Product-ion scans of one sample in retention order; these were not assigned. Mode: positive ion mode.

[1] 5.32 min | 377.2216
Peak m/z|RelativeIntensity
68.9632|10
110.9811|48
119.0604|14
128.9936|461
129.9977|38
138.9776|51
156.9913|29
157.0789|11
159.0945|13
185.0610|179
186.0640|19
236.1403|38
237.1507|11
259.1442|10
313.1666|32
345.1944|51
346.1972|12
347.2050|9
348.2013|12
358.2668|13
375.2084|12
375.2452|10
377.2213|999

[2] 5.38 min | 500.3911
Peak m/z|RelativeIntensity
144.0785|47
236.1336|999
237.1368|118
480.3658|22
482.3801|158
483.3828|54
498.3758|98
500.3911|800

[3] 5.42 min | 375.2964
Peak m/z|RelativeIntensity
69.0378|103
83.0554|81
105.0424|78
155.0630|53
157.0789|350
159.0932|53
171.0967|46
181.0815|74
182.0895|61
183.0983|75
193.0808|83
194.0887|67
195.0977|250
196.1038|85
197.1131|146
207.0995|116
208.1065|138
209.1146|293
210.1220|104
211.1300|127
220.1093|41
221.1156|115
222.1233|103
223.1315|219
224.1343|46
225.1461|49
234.1238|130
235.1321|506
236.1358|137
237.1485|61
249.1493|754
250.1557|664
251.1628|512
252.1678|94
263.1651|42
375.2968|999

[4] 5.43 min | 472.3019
Peak m/z|RelativeIntensity
81.0397|299
83.0543|299
101.0681|248
105.0421|671
115.0851|263
127.0504|444
133.0780|173
147.0943|178
157.0795|260
175.0923|299
176.0877|341
184.0916|524
198.0735|614
210.0735|366
236.1338|747
249.1466|160
254.1737|176
277.1826|374
278.1414|161
295.1959|200
296.1517|309
298.1676|999
299.1723|274
306.1386|181
319.1976|164
322.1703|296
324.1498|297
340.1819|870
341.1860|299
356.1753|296
358.1938|261
380.2512|286
412.2779|739
413.2835|279
421.3044|163
440.2710|270

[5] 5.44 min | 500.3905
Peak m/z|RelativeIntensity
144.0785|53
236.1335|999
237.1368|120
480.3641|49
482.3799|108
483.3837|37
498.3753|227
500.3906|540

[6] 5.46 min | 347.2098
Peak m/z|RelativeIntensity
93.0401|174
105.0438|208
107.0572|148
109.0758|147
111.0574|84
119.0585|164
124.0120|84
131.0581|117
135.0216|105
135.0551|124
135.0932|242
137.1063|120
143.0612|99
147.0928|130
159.0984|242
173.0768|94
173.1134|104
179.1358|101
181.0809|92
183.0959|114
187.1264|87
189.1108|80
210.1189|92
213.0655|100
215.1242|109
216.1647|89
234.0594|89
241.1800|120
273.1653|105
295.2087|104
330.2321|83
345.1950|267
345.2263|150
347.2091|999

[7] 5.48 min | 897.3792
Peak m/z|RelativeIntensity
281.0850|101
285.2080|51
291.1823|45
295.1039|40
337.2614|50
367.1288|143
381.1451|83
439.2415|287
440.2433|66
443.2331|65
453.1694|160
457.2296|41
458.2874|52
459.2173|54
461.2480|44
463.2772|48
467.1900|91
467.3086|80
475.2255|72
481.3133|61
491.2279|45
493.2346|41
539.2086|112
540.2167|45
553.2236|119
625.2440|105
639.2592|115
711.2844|75
725.3011|98
811.3406|65
893.4811|75
893.5533|47
894.4915|87
894.5807|63
895.4931|194
897.3796|999

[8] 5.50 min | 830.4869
Peak m/z|RelativeIntensity
180.1183|38
222.1326|27
224.1119|147
240.1443|81
337.2639|25
352.2396|50
378.2202|151
379.2228|40
396.2311|999
397.2350|251
398.2379|36
830.4853|31

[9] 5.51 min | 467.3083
Peak m/z|RelativeIntensity
83.0552|6
95.0556|7
105.0427|6
121.0744|6
125.0335|6
133.0746|8
135.0950|8
145.0776|6
147.0938|6
159.0960|6
171.0939|6
173.1107|6
188.1246|6
206.1345|6
211.1310|6
236.1376|5
298.1689|7
306.1942|8
321.2254|6
351.2015|6
352.2005|6
356.1779|11
391.2890|7
392.2513|10
410.2613|6
420.2440|7
424.2798|12
433.2755|6
438.2560|11
449.2975|12
464.2727|138
465.2815|72
467.3088|999

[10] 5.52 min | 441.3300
Peak m/z|RelativeIntensity
101.0682|404
133.0770|77
155.0642|73
157.0791|301
159.0951|185
169.0805|84
171.0958|112
175.0912|78
183.0971|167
185.1131|126
195.0983|121
197.1140|251
199.1293|193
201.1096|72
209.1147|176
211.1303|184
223.1310|158
225.1466|124
237.1480|180
239.1624|70
251.1641|142
264.1727|88
277.1831|199
279.1978|999
280.2014|268
293.2145|132
295.1931|154
297.2091|718
298.2130|172
303.1986|75
321.2108|243
326.1652|89
382.2665|125
391.2920|73
423.3206|80
441.3319|70

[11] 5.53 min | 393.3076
Peak m/z|RelativeIntensity
107.0587|27
155.0641|34
157.0789|110
159.0937|30
169.0802|33
171.0958|30
183.0970|56
185.1132|40
195.0985|42
196.1017|26
197.1131|48
199.1296|31
207.0991|374
208.1032|72
209.1153|86
211.1320|95
221.1163|32
223.1311|42
225.1110|303
225.1465|29
226.1144|41
227.1236|32
233.1161|219
234.1217|60
235.1325|67
236.1392|30
247.1331|83
248.1410|999
249.1460|288
250.1560|242
251.1624|92
304.2080|34
305.2130|32
375.2970|333
376.3000|92
393.3063|27

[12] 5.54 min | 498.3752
Peak m/z|RelativeIntensity
144.0787|44
236.1338|999
237.1371|107
480.3643|138
481.3668|49
495.3042|20
498.3752|665

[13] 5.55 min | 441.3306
Peak m/z|RelativeIntensity
101.0682|404
133.0768|71
145.0783|88
155.0636|90
157.0789|305
159.0950|182
169.0800|94
171.0965|111
175.0907|80
183.0968|166
185.1126|131
195.0981|100
197.1137|237
199.1294|194
201.1087|72
209.1149|188
211.1304|203
215.1254|71
223.1312|169
225.1471|114
237.1476|186
239.1632|91
251.1646|154
264.1730|100
277.1816|209
279.1974|999
280.2013|221
293.2141|145
295.1934|151
297.2090|740
298.2128|160
311.2246|72
321.2099|231
322.2134|70
391.2907|77
423.3175|89

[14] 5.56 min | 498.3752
Peak m/z|RelativeIntensity
144.0417|63
144.0788|45
236.1334|999
237.1370|126
480.3647|134
481.3671|39
498.3755|668

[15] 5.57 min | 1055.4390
Peak m/z|RelativeIntensity
155.0481|50
175.0900|48
241.0927|68
283.1925|68
285.2113|59
299.1879|49
337.2028|58
337.2624|61
408.3770|93
423.3192|67
424.3224|79
441.3229|53
497.3242|57
520.3597|47
525.2887|47
539.2126|52
542.3272|60
577.3352|100
578.3402|84
579.3250|111
579.3610|217
580.3392|72
581.3430|101
582.2993|100
582.3618|52
583.3257|91
583.3702|95
625.2453|72
627.3728|48
757.4265|51
1051.6263|56
1052.5710|62
1052.6274|63
1053.5942|84
1053.6898|90
1055.4329|999

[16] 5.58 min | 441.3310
Peak m/z|RelativeIntensity
101.0686|492
105.0429|96
132.0771|107
133.0762|104
145.0775|138
147.0930|98
155.0634|109
157.0789|350
159.0954|194
169.0811|96
171.0958|146
183.0970|158
184.0953|95
185.1131|140
195.0978|149
197.1138|242
199.1293|244
209.1146|209
211.1316|176
223.1310|202
225.1465|148
237.1486|207
239.1626|101
251.1652|160
264.1742|111
277.1832|180
279.1971|999
280.2023|247
293.2152|139
294.1731|142
295.1935|137
297.2094|646
298.2130|143
321.2097|240
410.2608|118
439.2752|100

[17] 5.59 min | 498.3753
Peak m/z|RelativeIntensity
144.0787|55
236.1335|999
237.1374|111
480.3646|151
481.3672|40
498.3750|679

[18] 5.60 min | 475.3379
Peak m/z|RelativeIntensity
95.0560|43
101.0682|25
105.0428|23
107.0598|30
109.0742|36
121.0758|32
123.0548|22
133.0776|26
147.0939|32
149.1103|32
161.1105|37
163.1275|39
173.1139|21
175.1264|30
199.1291|20
236.1328|136
237.1385|23
269.1766|28
285.1775|27
303.1966|21
312.1838|24
321.2119|28
340.1783|42
444.3044|25
454.3515|22
456.2706|21
456.3620|21
472.3018|26
473.2532|37
473.3401|999

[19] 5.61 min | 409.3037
Peak m/z|RelativeIntensity
81.0397|182
87.0508|81
95.0568|73
102.0270|220
107.0582|61
109.0743|61
121.0760|63
128.1187|184
133.0768|57
143.0619|61
145.0785|73
148.0379|289
155.0638|89
157.0790|321
159.0950|89
169.0799|67
171.0961|85
183.0972|137
185.1136|98
195.0982|81
197.1140|158
199.1292|102
209.1149|127
211.1305|153
212.1347|57
213.1460|84
223.1314|111
225.1475|107
251.1645|160
252.1702|60
264.1737|76
277.1828|103
279.1975|999
280.2017|253
391.2919|58
409.3028|175

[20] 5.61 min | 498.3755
Peak m/z|RelativeIntensity
144.0790|43
218.0281|21
236.1335|999
237.1375|110
480.3641|162
481.3682|41
495.3261|29
498.3754|679

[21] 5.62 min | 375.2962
Peak m/z|RelativeIntensity
69.0377|259
83.0559|154
95.0569|109
109.0745|129
155.0635|175
157.0793|909
158.0825|257
159.0947|125
169.0786|112
171.0954|140
183.0963|139
193.0818|148
195.0977|436
196.1046|140
197.1160|195
207.0988|379
208.1043|273
209.1162|182
211.1293|195
221.1154|364
222.1216|208
223.1314|265
233.1188|100
234.1228|217
235.1329|883
236.1378|314
247.1328|109
248.1362|112
249.1500|901
250.1561|913
251.1630|722
309.1624|156
326.2364|104
327.2407|302
373.2211|102
375.2960|999

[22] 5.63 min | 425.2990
Peak m/z|RelativeIntensity
145.0779|37
155.0635|51
157.0786|42
159.0957|42
171.0955|39
173.0756|129
181.0807|67
183.0972|57
185.1129|36
195.0984|170
197.1142|44
199.0927|42
199.1297|45
207.0989|35
209.1140|46
211.1301|39
213.1103|77
214.1175|65
227.1258|42
228.1338|32
241.1429|87
249.1498|35
251.1647|157
252.1690|36
253.1440|41
267.1605|94
268.1675|65
269.1742|33
277.1819|59
280.1693|100
281.1749|32
293.1775|45
295.1938|618
296.1974|165
407.2885|41
425.2989|999

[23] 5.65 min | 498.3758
Peak m/z|RelativeIntensity
144.0789|43
236.1337|999
237.1366|103
480.3640|139
481.3677|37
498.3752|602

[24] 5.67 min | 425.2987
Peak m/z|RelativeIntensity
95.0565|146
105.0428|138
107.0579|107
121.0749|145
131.0627|107
133.0768|229
145.0784|191
147.0939|132
155.0628|108
157.0781|199
159.0955|189
161.0742|110
173.0749|235
175.0911|133
183.0967|101
185.1111|151
195.0976|182
197.1125|119
199.0939|112
209.1160|151
223.1307|177
237.1510|112
239.1302|105
241.1421|107
251.1639|258
253.1451|126
265.1418|119
267.1600|293
268.1621|148
269.1742|117
280.1693|160
281.1728|108
295.1934|999
296.1970|386
409.3020|124
425.2982|952

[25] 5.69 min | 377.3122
Peak m/z|RelativeIntensity
69.0375|45
81.0394|49
83.0554|51
93.0407|40
95.0573|45
107.0576|61
109.0743|44
121.0753|54
123.0921|41
129.0441|34
135.0934|41
142.0537|62
143.0604|44
149.1098|96
155.0639|56
157.0791|999
158.0822|128
159.0946|539
160.0988|74
171.0954|113
183.0966|88
185.1131|44
195.0995|33
197.1133|78
199.1294|57
209.1144|35
211.1306|76
213.1469|32
223.1293|29
225.1475|65
237.1480|96
251.1643|106
252.1717|152
253.1787|120
293.2139|48
377.3121|711

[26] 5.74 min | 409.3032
Peak m/z|RelativeIntensity
81.0398|113
105.0419|48
131.0612|51
133.0765|46
143.0626|64
145.0771|59
147.0950|50
155.0628|100
157.0793|281
159.0953|77
165.1067|52
169.0803|51
171.0960|71
183.0974|96
185.1126|83
195.0988|93
197.1139|124
199.1289|116
209.1154|143
211.1308|115
213.1465|60
223.1316|92
225.1470|75
237.1484|70
250.1567|46
251.1643|249
252.1694|51
253.1788|46
264.1740|87
265.1801|53
277.1815|56
279.1976|999
280.2020|266
281.2079|59
391.2916|51
409.3049|77

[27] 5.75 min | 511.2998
Peak m/z|RelativeIntensity
109.0028|14
133.0775|11
135.0935|12
149.1090|12
173.0753|13
176.0865|15
219.0808|13
229.0678|39
236.1334|17
317.2005|37
325.2033|117
326.2079|36
335.2101|40
353.2004|129
354.2018|26
371.2110|573
372.2141|124
373.2211|23
385.2300|12
493.2504|13
508.2989|79
509.3103|75
511.2995|999

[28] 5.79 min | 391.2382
Peak m/z|RelativeIntensity
145.0777|55
155.0632|103
157.0783|249
159.0927|68
169.0802|52
183.0968|107
185.1130|51
195.0996|79
197.1142|73
199.1291|59
207.0992|429
208.1049|128
209.1148|102
211.1310|166
221.1144|96
223.1306|69
225.1119|335
227.1258|102
233.1172|230
234.1237|68
235.1336|103
236.1360|49
247.1315|118
248.1408|958
249.1463|298
250.1559|281
251.1645|184
253.1781|50
303.2011|50
304.2059|49
305.2186|62
359.2096|375
360.2158|75
375.2950|384
376.2983|145
391.2370|999

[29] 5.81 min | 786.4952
Peak m/z|RelativeIntensity
180.1182|93
184.0534|70
196.1516|43
198.1292|28
214.1627|43
285.2074|28
294.1342|177
295.1384|38
331.1777|29
331.2132|74
333.2256|43
337.2647|390
338.2677|96
352.2395|999
353.2419|242
354.2448|35
370.2500|193
371.2520|38
432.2080|35
450.2192|334
451.2232|66
479.2719|31
481.2871|26
495.2689|40
496.2758|26
497.2814|104
498.2873|54
630.4150|83
631.4203|37
696.5280|71
768.4856|53
769.4882|30
783.5211|60
783.5995|34
784.5222|34
786.4936|544

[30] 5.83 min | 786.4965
Peak m/z|RelativeIntensity
159.0957|122
173.1110|199
184.0538|433
187.0930|113
214.1643|109
267.1984|192
269.2129|121
283.1904|116
285.2073|276
294.1355|243
317.2020|110
331.1787|235
331.2144|511
333.2308|365
337.2642|514
352.2382|999
353.2451|292
370.2533|259
403.2391|147
450.2198|315
481.2876|144
495.2702|370
496.2798|155
497.2847|556
498.2891|416
630.4203|138
695.5219|160
696.5252|414
697.5349|199
709.5679|132
783.5095|455
783.5920|294
784.4548|147
784.5230|270
784.6063|217
786.4934|752

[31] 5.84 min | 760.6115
Peak m/z|RelativeIntensity
167.0496|18
207.0833|19
236.1335|107
237.1368|15
287.2229|14
324.1326|39
331.1778|59
331.2117|23
332.1831|16
332.2159|15
335.2074|14
407.2086|20
423.2086|22
425.2231|43
426.2271|16
427.2409|20
441.2167|14
443.2346|64
445.2546|12
449.2968|22
459.2256|13
480.3647|106
481.3696|43
498.3755|413
499.3782|100
500.3838|45
575.5001|29
671.5242|38
672.5284|22
744.5176|13
757.4349|42
757.5011|52
758.4440|35
758.5048|39
758.5978|29
760.6111|999

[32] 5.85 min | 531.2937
Peak m/z|RelativeIntensity
370.1716|63
371.1749|23
379.1819|26
381.1628|21
383.1783|46
393.1623|24
397.1583|42
407.2521|68
408.2537|22
435.2476|93
436.2522|32
463.2436|627
464.2464|212
465.2516|51
469.2910|999
470.2939|332
471.2980|57
481.2551|169
482.2599|49
495.2687|31

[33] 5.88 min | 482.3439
Peak m/z|RelativeIntensity
90.0262|22
97.9951|31
116.0080|38
124.0509|62
142.0630|120
184.0774|156
202.0892|999
203.0925|115
220.1012|108

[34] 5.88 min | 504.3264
Peak m/z|RelativeIntensity
93.0407|7
95.0573|6
97.0359|6
105.0444|8
107.0576|10
134.0574|6
135.0934|9
149.1096|11
159.0938|6
163.1270|8
173.1113|7
176.0880|9
177.0697|5
197.1139|5
202.0880|30
203.1597|6
209.0574|8
219.1928|22
224.0723|106
225.0750|11
236.1316|9
237.1439|8
237.2051|19
331.1770|5
338.2368|6
355.1844|7
387.2756|11
427.3290|10
432.3042|5
433.2925|11
463.2761|10
467.3110|15
501.3633|20
502.3141|14
502.3635|12
504.3262|999

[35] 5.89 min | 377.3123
Peak m/z|RelativeIntensity
69.0377|46
81.0396|37
83.0555|45
93.0405|41
95.0559|40
107.0591|78
109.0740|43
121.0759|52
135.0927|34
142.0545|84
143.0625|47
145.0768|41
147.0925|33
149.1098|122
155.0633|72
157.0791|999
158.0827|134
159.0949|534
160.0983|85
171.0954|104
183.0972|92
197.1140|87
199.1297|60
209.1134|55
211.1293|85
223.1324|44
235.1328|42
237.1483|78
245.1764|61
249.1480|49
250.1551|62
251.1640|140
252.1740|146
253.1790|116
375.2970|89
377.3121|591

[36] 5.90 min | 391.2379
Peak m/z|RelativeIntensity
69.0378|45
81.0392|26
83.0553|30
95.0560|16
109.0747|18
111.0533|16
133.0757|20
145.0774|17
155.0627|22
157.0792|125
169.0808|26
171.0964|29
181.0811|21
183.0965|34
185.1136|20
195.0985|52
197.1144|25
207.0993|29
208.1058|32
209.1150|59
211.1304|39
221.1160|21
223.1325|59
234.1249|18
235.1320|75
236.1397|19
247.1329|20
249.1488|123
250.1554|96
251.1629|86
267.1591|19
359.2085|21
375.2970|107
376.2990|17
377.3123|18
391.2371|999

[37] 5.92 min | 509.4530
Peak m/z|RelativeIntensity
81.0398|26
107.0585|31
109.0728|31
113.0690|25
123.0938|22
133.0767|29
135.0923|34
137.1070|25
139.0898|26
149.1110|31
153.1059|22
161.1128|21
163.0524|25
175.1257|26
187.1298|22
199.1296|25
219.0829|179
219.1940|28
220.0848|33
237.2060|93
279.2057|22
283.2502|24
313.1666|999
314.1699|190
331.1772|824
332.1811|175
353.2006|46
355.1778|29
371.2104|452
372.2142|92
375.2078|25
407.2661|37
449.2959|34
465.3312|27
478.2955|23
507.3107|123

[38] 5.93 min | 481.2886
Peak m/z|RelativeIntensity
202.0896|14
355.2154|467
356.2188|117
357.2188|13
373.2285|19
479.3094|38
481.2886|999

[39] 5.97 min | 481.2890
Peak m/z|RelativeIntensity
83.0170|13
105.0456|16
107.0601|15
109.0742|17
119.0587|24
123.0954|13
133.0382|14
133.0780|17
135.0929|27
142.0972|17
144.0557|15
145.0766|18
151.0892|17
161.1124|20
183.0882|13
184.0771|16
189.0659|16
193.1008|13
201.1096|15
202.0879|29
253.1398|16
274.1631|14
283.1567|18
325.2057|19
337.2590|24
355.2162|401
356.2183|120
357.2220|24
373.2240|17
396.3737|23
447.2906|14
463.3092|21
478.3164|29
479.2308|14
479.3079|374
481.2874|999

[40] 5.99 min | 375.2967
Peak m/z|RelativeIntensity
81.0417|46
83.0564|54
105.0424|59
123.0911|177
145.0787|52
147.0932|48
155.0654|82
157.0789|384
158.0813|51
159.0954|77
169.0842|48
182.0860|73
183.0972|103
195.0985|241
197.1139|144
207.0974|103
209.1135|298
210.1202|96
211.1298|135
221.1138|110
222.1216|133
223.1310|289
225.1481|51
234.1209|123
235.1326|418
236.1374|138
237.1423|57
249.1483|638
250.1564|681
251.1636|350
252.1706|81
277.1828|47
291.2014|52
305.2117|67
337.1927|59
375.2970|999

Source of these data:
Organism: Cortinarius anomalovelatus
Instrument: impact HD
Setting: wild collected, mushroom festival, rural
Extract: methanol
Material: mushroom fruiting body tissue
Title: Mount Pisgah Mushrooms 2019 Samples
